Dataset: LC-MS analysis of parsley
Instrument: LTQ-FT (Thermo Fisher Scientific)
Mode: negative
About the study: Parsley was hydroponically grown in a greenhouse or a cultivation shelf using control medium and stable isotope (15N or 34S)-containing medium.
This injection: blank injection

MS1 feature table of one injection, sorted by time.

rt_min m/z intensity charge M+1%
102.01 674.4885 3.3e3 - -
102.05 614.1724 5.5e3 - -
102.05 483.0747 3.4e3 - -
102.10 454.2743 1.9e4 - -
102.10 695.4745 1.1e4 1 32
102.10 392.3173 3.1e3 - -
102.14 446.2428 9.1e3 - -
102.14 690.9409 4.9e3 - -
102.14 502.5074 2.7e3 - -
102.18 1105.4907 4.1e3 - -
102.18 733.5480 3.8e3 - -
102.18 518.4666 3.7e3 - -
102.18 1381.8517 3.4e3 - -
102.18 843.5348 3.0e3 - -
102.18 841.1343 3.0e3 - -
102.22 471.2739 4.8e3 - -
102.27 407.2657 1.8e4 - -
102.27 455.2682 6.6e3 1 28
102.27 442.2665 3.0e3 - -
102.27 574.3217 2.9e3 - -
102.31 449.3128 4.9e3 1 22
102.31 614.1828 4.7e3 - -
102.31 467.2326 4.3e3 - -
102.31 710.5435 3.5e3 - -
102.31 711.5366 3.4e3 - -
102.35 757.5243 5.8e3 - -
102.35 445.2478 2.7e3 - -
102.39 408.2687 3.6e3 - -
102.44 440.2872 5.8e3 - -
102.44 345.2650 4.0e3 - -
102.44 469.2946 3.8e3 - -
102.44 1015.2274 3.6e3 1 81
102.48 453.2710 1.3e5 1 16
102.48 325.2386 6.2e3 - -
102.48 614.1540 5.3e3 - -
102.48 690.9214 4.7e3 - -
102.48 733.5125 4.5e3 1 39
102.48 552.7386 4.1e3 - -
102.48 520.3411 2.7e3 - -
102.52 446.2428 9.5e3 1 10
102.52 398.2582 7.6e3 - -
102.52 451.2920 5.8e3 - -
102.52 471.2648 4.8e3 - -
102.52 1381.8108 3.4e3 - -
102.52 447.2363 3.3e3 - -
102.52 1105.4624 3.2e3 - -
102.56 729.5166 4.6e3 - -
102.61 454.2746 2.1e4 - -
102.61 505.3756 7.8e3 - -
102.61 552.7441 4.2e3 - -
102.61 400.2551 2.8e3 - -
102.61 498.3476 2.7e3 - -
102.65 439.2839 2.8e4 1 17
102.65 446.2426 9.2e3 - -
102.65 766.5597 5.9e3 1 35
102.65 1018.2252 2.9e3 - -
102.65 463.2742 2.7e3 - -
102.69 503.2095 7.9e3 - -
102.69 565.3426 4.8e3 - -
102.73 562.0761 5.1e3 - -
102.73 552.7640 3.6e3 - -
102.73 1343.9038 3.0e3 - -
102.77 941.8419 2.4e4 1 63
102.77 399.2519 1.2e4 - -
102.77 661.5455 9.9e3 1 34
102.77 756.5309 6.7e3 - -
102.77 345.2650 5.3e3 - -
102.77 424.2740 4.7e3 - -
102.77 613.6957 3.2e3 - -
102.77 408.2686 3.2e3 - -
102.77 455.2783 2.8e3 - -
102.77 521.2202 2.7e3 - -
102.82 299.2593 4.6e4 1 16
102.82 707.5327 4.4e4 1 37
102.82 574.3287 5.9e3 - -
102.82 675.5246 3.3e3 1 57
102.82 789.6351 3.0e3 - -
102.82 759.5289 3.0e3 - -
102.82 758.5279 2.8e3 - -
102.86 765.5569 1.3e4 - -
102.86 441.2810 1.0e4 - -
102.86 747.5464 4.7e3 - -
102.86 1017.2257 3.4e3 - -
102.86 367.2468 3.1e3 - -
102.86 351.2543 2.8e3 - -
102.90 445.2395 5.9e4 - -
102.90 397.2548 3.9e4 - -
102.90 1381.8313 2.9e3 - -
102.94 443.2422 1.6e5 - -
102.94 497.3440 9.0e3 - -
102.94 614.1723 5.0e3 - -
102.94 690.9431 4.4e3 - -
102.94 518.2659 3.3e3 - -
102.94 501.2848 3.0e3 - -
102.94 400.2553 2.7e3 - -
102.99 719.4878 5.0e3 - -
102.99 729.5171 3.7e3 1 36
102.99 442.2664 3.6e3 - -
103.03 454.2742 2.1e4 - -
103.03 446.2429 9.7e3 1 17
103.03 583.3530 7.5e3 - -
103.03 505.2065 3.7e3 - -
103.07 755.5279 1.6e4 - -
103.07 440.2873 5.4e3 - -
103.07 519.3370 5.0e3 - -
103.07 408.2869 2.8e3 - -
103.07 601.3473 2.7e3 - -
103.12 408.2686 3.2e3 - -
103.16 690.5782 3.7e3 - -
103.16 741.5302 2.8e3 - -
103.20 575.3212 1.0e4 - -
103.20 519.2586 7.4e3 1 18
103.20 527.2904 5.3e3 - -
103.25 444.2459 2.6e4 1 12
103.25 354.3017 8.4e3 - -
103.29 573.3242 2.6e4 - -
103.29 513.2383 7.2e3 - -
103.29 633.2912 4.4e3 1 29
103.29 762.5746 3.5e3 1 62
103.34 470.2616 3.8e4 - -
103.34 454.2747 2.0e4 - -
103.38 885.6104 3.1e3 - -
103.38 1381.8994 3.0e3 - -
103.42 511.2302 3.6e3 - -
103.42 576.3255 3.0e3 - -
103.46 442.2666 2.8e3 - -
103.46 530.2284 2.7e3 - -
103.55 265.1480 2.5e4 - -
103.55 471.2653 6.0e3 - -
103.55 601.3472 3.3e3 - -
103.55 408.2689 3.2e3 - -
103.59 521.2593 6.5e3 - -
103.59 440.2872 5.2e3 - -
103.64 472.2583 3.3e3 - -
103.68 407.2838 5.1e3 - -
103.73 454.2747 1.6e4 - -
103.73 407.2658 1.3e4 - -
103.77 380.3173 1.6e4 1 27
103.77 446.2430 8.5e3 - -
103.77 788.5915 5.1e3 - -
103.77 552.7409 3.6e3 - -
103.77 416.2941 2.8e3 - -
103.77 789.6274 2.8e3 - -
103.81 673.4217 1.0e4 1 42
103.86 429.2450 5.6e3 - -
103.86 552.7494 3.9e3 - -
103.90 517.2616 1.8e4 - -
103.90 690.9135 3.3e3 - -
103.94 265.1480 5.4e4 1 11
103.94 515.3003 2.9e3 - -
103.94 1105.4712 2.9e3 - -
103.99 444.2460 1.3e4 - -
103.99 907.7306 7.4e3 1 56
103.99 440.2873 5.3e3 - -
103.99 614.1354 4.5e3 - -
103.99 569.3658 4.0e3 1 26
104.07 454.2748 7.8e3 - -
104.11 381.2600 5.6e3 - -
104.11 690.9022 4.1e3 - -
104.11 552.7220 3.3e3 - -
104.24 446.2429 3.8e3 - -
104.24 442.2665 2.8e3 - -
104.29 689.5858 1.2e4 - -
104.29 681.5539 8.6e3 - -
104.29 513.3031 6.2e3 1 19
104.29 752.5729 4.1e3 - -
104.38 441.2632 1.6e4 - -
104.38 761.5983 4.1e3 - -
104.38 501.2848 2.8e3 - -
104.42 468.2824 4.8e3 - -
104.42 782.5472 4.4e3 - -
104.42 690.9144 3.8e3 - -
104.42 368.3173 3.1e3 - -
104.47 690.9419 3.1e3 - -
104.47 701.4774 2.8e3 1 25
104.51 600.3434 1.3e4 - -
104.51 496.3507 5.7e3 - -
104.51 440.2873 5.1e3 - -
104.55 755.5665 2.7e3 - -
104.60 614.1639 4.5e3 - -
104.60 1105.4724 3.8e3 - -
104.60 552.7471 3.5e3 - -
104.60 442.2666 3.1e3 - -
104.60 789.6365 2.8e3 - -
104.64 522.3661 5.7e3 1 23
104.64 743.5096 3.4e3 - -
104.69 440.2867 4.3e3 - -
104.69 466.3031 2.7e3 - -
104.73 753.5657 3.4e3 - -
104.78 495.3467 2.7e4 - -
104.78 705.5726 2.5e4 1 17
104.78 544.2808 8.1e3 1 20
104.78 429.2139 7.3e3 - -
104.78 778.5890 2.9e3 - -
104.78 446.2430 2.8e3 - -
104.82 681.5429 4.0e3 1 57
104.82 601.3474 3.6e3 - -
104.87 751.5698 9.9e3 - -
104.87 440.2875 4.4e3 - -
104.87 614.1831 2.9e3 - -
104.91 677.5494 3.2e5 1 45
104.91 394.3330 7.5e3 1 24
104.91 614.2185 4.5e3 - -
104.91 690.9951 4.1e3 - -
104.91 552.7972 3.7e3 - -
104.95 687.5782 1.6e5 1 43
104.95 690.9754 2.7e3 - -
105.04 1088.7962 1.2e4 1 69
105.13 721.0740 9.8e3 - -
105.19 614.1781 4.8e3 - -
105.19 832.5444 4.7e3 - -
105.19 611.6092 2.7e3 - -
105.22 920.5799 4.0e4 1 27
105.22 1066.5118 2.0e4 1 39
105.22 408.7885 1.9e4 - -
105.22 978.4778 1.3e4 - -
105.22 918.5846 1.3e4 1 51
105.22 364.7987 1.2e4 - -
105.22 1124.4084 1.1e4 1 36
105.22 1210.4466 6.9e3 - -
105.22 1120.6277 6.6e3 - -
105.22 1124.1286 5.8e3 - -
105.22 976.4810 5.6e3 - -
105.22 1122.3749 5.3e3 - -
105.22 1127.6525 5.1e3 - -
105.22 847.0758 4.8e3 2 62
105.22 1122.4140 4.2e3 - -
105.22 624.7285 4.2e3 - -
105.22 698.6535 4.0e3 - -
105.22 1125.8877 3.9e3 - -
105.22 690.9583 3.8e3 - -
105.22 479.8531 3.8e3 - -
105.22 626.6487 3.7e3 - -
105.22 552.7681 3.6e3 - -
105.22 1105.5220 3.6e3 - -
105.22 480.4940 3.5e3 - -
105.22 519.5898 3.4e3 2 77
105.22 789.6643 3.4e3 - -
105.22 645.7083 3.3e3 - -
105.22 916.5867 3.3e3 - -
105.22 552.7739 3.2e3 - -
105.22 586.7087 3.0e3 - -
105.22 292.8688 3.0e3 - -
105.26 336.8584 5.3e5 1 3
105.26 628.7184 3.8e5 1 9
105.26 482.7887 3.2e5 1 5
105.26 774.6486 1.3e5 1 18
105.26 626.7235 8.0e4 1 11
105.26 334.8633 4.8e4 1 4
105.26 480.7937 4.7e4 1 8
105.26 734.6093 3.7e4 1 14
105.26 772.6537 3.6e4 1 24
105.26 880.5401 3.5e4 1 17
105.26 1026.4714 3.1e4 1 33
105.26 190.9286 3.0e4 - -
105.26 190.9279 3.0e4 - -
105.26 554.7188 2.6e4 - -
105.26 588.6794 2.4e4 1 10
105.26 700.6486 2.1e4 1 20
105.26 846.5797 1.6e4 1 19
105.26 1024.4756 1.5e4 1 42
105.26 442.7493 1.2e4 - -
105.26 732.6146 1.2e4 1 22
105.26 483.7883 1.1e4 1 49
105.26 843.1056 1.1e4 - -
105.26 562.9558 1.1e4 - -
105.26 1172.4027 1.1e4 1 34
105.26 750.2110 1.0e4 - -
105.26 967.4313 1.0e4 - -
105.26 962.2562 1.0e4 - -
105.26 614.7445 1.0e4 - -
105.26 992.5104 1.0e4 - -
105.26 878.5453 1.0e4 1 60
105.26 964.8367 9.9e3 - -
105.26 517.7203 9.6e3 - -
105.26 516.9763 9.4e3 - -
105.26 552.7239 9.1e3 - -
105.26 612.6508 8.8e3 - -
105.26 959.6894 8.7e3 - -
105.26 519.2148 8.3e3 1 24
105.26 748.6494 7.6e3 - -
105.26 561.1994 7.5e3 - -
105.26 747.0951 7.4e3 - -
105.26 840.5008 7.3e3 - -
105.26 952.4713 7.1e3 - -
105.26 586.6846 7.0e3 - -
105.26 562.0761 6.9e3 - -
105.26 677.0274 6.8e3 - -
105.26 1098.4012 6.7e3 - -
105.26 481.1367 6.6e3 - -
105.26 1318.3348 6.5e3 - -
105.26 560.3253 6.4e3 - -
105.26 1138.4421 6.3e3 - -
105.26 146.9383 6.0e3 - -
105.26 632.7141 5.9e3 - -
105.26 675.7555 5.8e3 - -
105.26 353.8490 5.8e3 - -
105.26 518.8404 5.8e3 - -
105.26 262.8582 5.7e3 - -
105.26 844.5849 5.7e3 2 72
105.26 673.2263 5.3e3 - -
105.26 482.1039 5.2e3 - -
105.26 1244.3353 5.0e3 - -
105.26 613.6959 5.0e3 - -
105.26 483.0751 5.0e3 - -
105.26 518.4665 5.0e3 - -
105.26 1170.4081 5.0e3 - -
105.26 990.5160 4.9e3 - -
105.26 335.8615 4.8e3 - -
105.26 839.1719 4.7e3 - -
105.26 563.8380 4.6e3 - -
105.26 610.5711 4.6e3 - -
105.26 772.5782 4.6e3 - -
105.26 483.7245 4.5e3 - -
105.26 846.0799 4.5e3 - -
105.26 1213.4441 4.4e3 - -
105.26 559.4540 4.4e3 - -
105.26 674.4885 4.4e3 - -
105.26 690.9392 4.4e3 - -
105.26 770.6583 4.2e3 - -
105.26 398.7593 4.1e3 - -
105.26 482.4271 4.0e3 - -
105.26 518.0930 4.0e3 - -
105.26 658.6384 3.7e3 - -
105.26 620.6690 3.6e3 - -
105.26 520.7179 3.6e3 - -
105.26 562.5154 3.6e3 - -
105.26 450.5076 3.6e3 - -
105.26 481.7811 3.5e3 - -
105.26 486.7850 3.5e3 - -
105.26 966.1328 3.4e3 - -
105.26 806.5410 3.4e3 - -
105.26 1096.4065 3.4e3 - -
105.26 1354.0189 3.4e3 - -
105.26 615.7968 3.4e3 - -
105.26 252.8291 3.4e3 - -
105.26 1381.8547 3.3e3 - -
105.26 751.7783 3.3e3 - -
105.26 560.7619 3.1e3 - -
105.26 1242.3403 3.1e3 - -
105.26 450.7897 3.0e3 - -
105.26 499.7792 3.0e3 - -
105.26 520.3413 3.0e3 - -
105.26 671.9687 2.9e3 - -
105.26 516.2342 2.8e3 - -
105.26 771.5714 2.8e3 - -
105.26 480.1733 2.7e3 - -
105.26 844.0948 2.7e3 - -
105.26 517.3479 2.7e3 - -
105.29 307.8558 2.8e3 - -
105.43 190.9286 7.7e3 - -
105.43 337.8618 4.5e3 - -
105.43 614.1725 3.5e3 - -
105.43 552.7555 2.7e3 - -
